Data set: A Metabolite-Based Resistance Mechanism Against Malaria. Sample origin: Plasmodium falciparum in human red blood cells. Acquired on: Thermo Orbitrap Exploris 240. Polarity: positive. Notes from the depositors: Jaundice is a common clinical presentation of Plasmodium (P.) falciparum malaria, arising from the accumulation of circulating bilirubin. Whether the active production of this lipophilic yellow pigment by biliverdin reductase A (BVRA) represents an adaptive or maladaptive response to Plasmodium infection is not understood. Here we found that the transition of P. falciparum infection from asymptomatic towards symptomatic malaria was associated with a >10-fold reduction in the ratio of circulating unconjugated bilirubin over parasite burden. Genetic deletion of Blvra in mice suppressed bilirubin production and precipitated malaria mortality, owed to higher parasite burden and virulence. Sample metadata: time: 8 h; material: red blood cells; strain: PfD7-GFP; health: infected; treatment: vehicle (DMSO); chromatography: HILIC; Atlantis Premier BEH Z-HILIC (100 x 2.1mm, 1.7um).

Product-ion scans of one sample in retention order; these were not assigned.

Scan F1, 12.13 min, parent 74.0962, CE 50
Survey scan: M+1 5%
46.065=111,74.096=999

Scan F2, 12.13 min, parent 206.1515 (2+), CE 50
58.065=312,60.081=102,70.065=147,84.081=333,155.998=63,164.999=58,183.008=51,184.158=63,206.152=999,241.154=107

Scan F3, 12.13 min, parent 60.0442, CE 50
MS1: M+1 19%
42.034=18,43.018=364,60.044=999

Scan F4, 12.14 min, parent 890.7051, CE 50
4817.116=954,5571.636=999

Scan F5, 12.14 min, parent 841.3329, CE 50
403.442=823,404.022=935,411.647=815,505.947=880,540.884=974,583.862=822,614.049=826,749.318=999,783.692=830,804.767=915

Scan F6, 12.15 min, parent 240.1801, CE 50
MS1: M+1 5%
54.681=743,66.209=870,81.483=756,168.044=999,203.903=945

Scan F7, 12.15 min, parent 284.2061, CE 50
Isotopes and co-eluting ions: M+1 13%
58.111=953,65.626=807,109.287=999,269.453=931

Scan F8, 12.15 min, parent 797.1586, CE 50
84.081=357,110.072=999,121.540=280,127.779=261,783.430=282

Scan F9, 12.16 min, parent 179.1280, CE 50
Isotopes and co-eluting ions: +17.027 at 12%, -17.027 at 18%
74.490=724,74.862=675,79.763=759,84.081=999,85.290=667,91.512=715

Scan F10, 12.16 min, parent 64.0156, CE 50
43.855=875,45.940=861,46.344=892,48.460=874,49.492=888,50.335=899,54.308=900,59.076=999,60.922=870,62.078=910

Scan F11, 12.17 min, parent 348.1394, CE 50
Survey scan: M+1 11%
53.457=214,55.724=168,63.412=199,72.081=999,122.575=184,136.062=298,188.457=180,189.902=244

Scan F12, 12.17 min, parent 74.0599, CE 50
46.065=999

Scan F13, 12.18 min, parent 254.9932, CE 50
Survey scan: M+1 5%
76.006=150,155.998=999,162.983=268,164.998=722,179.014=220,180.993=167,183.009=691,188.936=147,206.024=324

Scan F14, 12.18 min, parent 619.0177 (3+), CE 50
185.165=877,371.825=815,496.279=919,667.625=849,996.066=999,1833.634=931

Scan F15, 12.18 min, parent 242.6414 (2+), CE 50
58.065=706,70.065=185,84.081=999,88.039=639,134.045=235,153.612=204,240.170=516,242.642=201,306.218=270,351.241=200

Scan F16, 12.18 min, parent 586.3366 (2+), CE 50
212.522=999,314.070=973

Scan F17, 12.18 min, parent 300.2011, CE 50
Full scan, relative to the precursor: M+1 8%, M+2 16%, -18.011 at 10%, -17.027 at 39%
51.679=697,53.541=999,66.982=734,96.930=850,278.470=713

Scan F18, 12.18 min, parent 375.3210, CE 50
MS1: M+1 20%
57.119=920,91.299=935,97.797=940,125.551=992,310.835=834,342.266=999

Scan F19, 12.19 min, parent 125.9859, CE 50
41.529=585,55.631=479,63.459=493,65.760=489,94.423=493,108.044=999

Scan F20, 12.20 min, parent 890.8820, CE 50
400.394=808,591.944=999

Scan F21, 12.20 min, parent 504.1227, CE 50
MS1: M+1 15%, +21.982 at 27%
65.533=471,72.397=586,109.232=496,110.072=999,156.076=703,202.328=533,229.592=566

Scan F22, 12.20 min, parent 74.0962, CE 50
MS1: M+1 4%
46.065=111,74.096=999

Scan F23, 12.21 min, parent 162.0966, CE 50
86.066=38,87.074=114,98.061=68,100.077=61,115.088=999,162.097=135

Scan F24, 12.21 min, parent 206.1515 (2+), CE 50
58.065=420,60.081=138,70.065=145,84.081=366,206.152=999,241.153=140,309.285=70,339.281=69,348.425=66,361.704=72

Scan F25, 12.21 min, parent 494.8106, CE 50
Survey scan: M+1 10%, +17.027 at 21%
56.640=721,77.350=773,94.822=999,263.233=893

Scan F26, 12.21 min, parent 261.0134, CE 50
95.867=999,103.321=961,160.508=957

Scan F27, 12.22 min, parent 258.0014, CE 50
59.984=433,68.770=402,89.215=457,146.258=442,168.007=999,168.992=605

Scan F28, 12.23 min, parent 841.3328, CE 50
426.685=847,430.040=966,459.033=836,471.803=917,530.638=831,658.963=999,659.093=765,738.726=774,801.907=817,831.270=956

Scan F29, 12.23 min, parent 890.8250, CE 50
93.880=284,110.071=999,115.981=287,129.103=336,308.964=337,336.273=278,412.007=265,633.821=285

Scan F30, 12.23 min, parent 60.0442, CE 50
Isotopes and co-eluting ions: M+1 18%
42.034=17,43.018=364,60.044=999

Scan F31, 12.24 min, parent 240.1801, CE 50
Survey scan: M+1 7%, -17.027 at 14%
52.635=906,57.059=809,62.576=772,70.004=882,94.525=959,101.762=776,129.588=795,129.724=999,148.334=742

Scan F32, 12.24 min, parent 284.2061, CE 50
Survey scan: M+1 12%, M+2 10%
50.413=999,279.040=979

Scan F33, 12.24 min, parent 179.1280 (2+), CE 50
64.252=901,84.081=999,130.296=869,149.270=909,294.151=797

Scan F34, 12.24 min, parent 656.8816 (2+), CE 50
243.977=884,1275.013=999

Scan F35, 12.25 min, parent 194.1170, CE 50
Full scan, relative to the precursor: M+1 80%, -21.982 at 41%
58.065=321,76.108=90,107.049=224,135.044=999,194.118=522

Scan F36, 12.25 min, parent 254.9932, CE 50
155.998=999,164.998=556,183.009=736,209.924=525

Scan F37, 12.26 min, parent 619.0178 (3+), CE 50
288.036=743,345.789=762,865.917=808,1457.534=999

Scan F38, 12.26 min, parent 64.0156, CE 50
41.458=958,43.568=891,46.208=913,46.835=956,49.730=894,50.430=957,50.444=999,51.029=946,53.468=951,54.622=911

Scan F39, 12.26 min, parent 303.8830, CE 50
58.065=410,91.054=999,212.236=236,231.896=41

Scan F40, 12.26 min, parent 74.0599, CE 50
46.065=999,74.060=60

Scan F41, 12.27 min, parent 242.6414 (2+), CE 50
58.065=785,84.081=999,88.039=659,98.078=203,134.045=177,153.613=257,240.171=512,242.643=190,306.217=317,351.239=200

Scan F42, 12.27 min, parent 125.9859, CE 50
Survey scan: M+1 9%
44.537=452,55.798=488,84.634=405,84.960=689,108.044=999

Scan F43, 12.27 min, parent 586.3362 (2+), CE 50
123.583=473,128.049=482,129.103=999,187.060=462,232.210=593,339.193=503,569.555=604

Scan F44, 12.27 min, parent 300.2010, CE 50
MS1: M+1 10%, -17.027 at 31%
75.467=736,78.729=889,89.060=999,92.172=784,101.493=751,139.579=930,228.428=785

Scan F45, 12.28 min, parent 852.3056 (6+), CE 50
445.795=798,799.870=878,1115.565=975,2886.786=951,3467.371=999

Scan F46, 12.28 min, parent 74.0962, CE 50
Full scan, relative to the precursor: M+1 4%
46.065=111,74.096=999

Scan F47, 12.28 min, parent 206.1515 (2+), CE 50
58.065=381,60.081=155,60.374=89,70.065=225,72.599=85,84.081=433,129.149=85,133.403=105,206.152=999,241.155=112

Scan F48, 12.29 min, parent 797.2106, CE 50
84.081=621,86.096=482,110.071=999,428.908=419

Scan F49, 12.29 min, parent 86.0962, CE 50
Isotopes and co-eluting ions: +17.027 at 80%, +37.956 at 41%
86.060=297,86.097=999

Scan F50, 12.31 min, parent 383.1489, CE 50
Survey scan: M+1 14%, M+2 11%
79.094=444,108.056=528,109.064=450,127.032=614,184.832=430,206.201=400,258.074=504,280.086=999,323.760=434

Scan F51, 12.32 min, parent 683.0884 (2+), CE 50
201.715=837,234.906=999,287.621=850,459.594=810,500.894=764,572.950=879,1091.348=890

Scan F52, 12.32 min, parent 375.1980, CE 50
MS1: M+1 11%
70.065=999,222.222=858,275.822=940,375.203=882

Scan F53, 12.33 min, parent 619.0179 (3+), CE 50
208.831=869,228.423=999,348.873=870,510.765=959,674.840=958,916.242=996

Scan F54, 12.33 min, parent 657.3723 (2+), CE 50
340.514=940,395.279=802,840.516=770,878.257=871,922.091=845,1119.065=999,1265.697=985

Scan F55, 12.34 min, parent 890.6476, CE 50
495.229=999,521.216=806

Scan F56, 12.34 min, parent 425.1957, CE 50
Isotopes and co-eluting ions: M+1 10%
50.819=436,77.411=423,87.350=464,219.069=999,224.655=460,278.144=659,421.932=508

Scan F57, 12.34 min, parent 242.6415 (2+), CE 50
58.065=650,67.054=189,74.024=180,84.081=999,88.039=599,134.045=186,153.613=264,240.171=538,242.642=186,306.217=319

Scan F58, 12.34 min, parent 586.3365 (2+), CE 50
129.102=791,141.103=570,157.097=547,185.165=999,196.536=423,213.159=576,436.743=659,493.649=464,959.526=612

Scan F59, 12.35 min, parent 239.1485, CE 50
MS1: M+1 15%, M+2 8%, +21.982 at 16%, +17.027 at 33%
70.065=445,89.060=999,131.118=581

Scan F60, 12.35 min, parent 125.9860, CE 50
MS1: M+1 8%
70.006=560,108.044=999,111.048=642
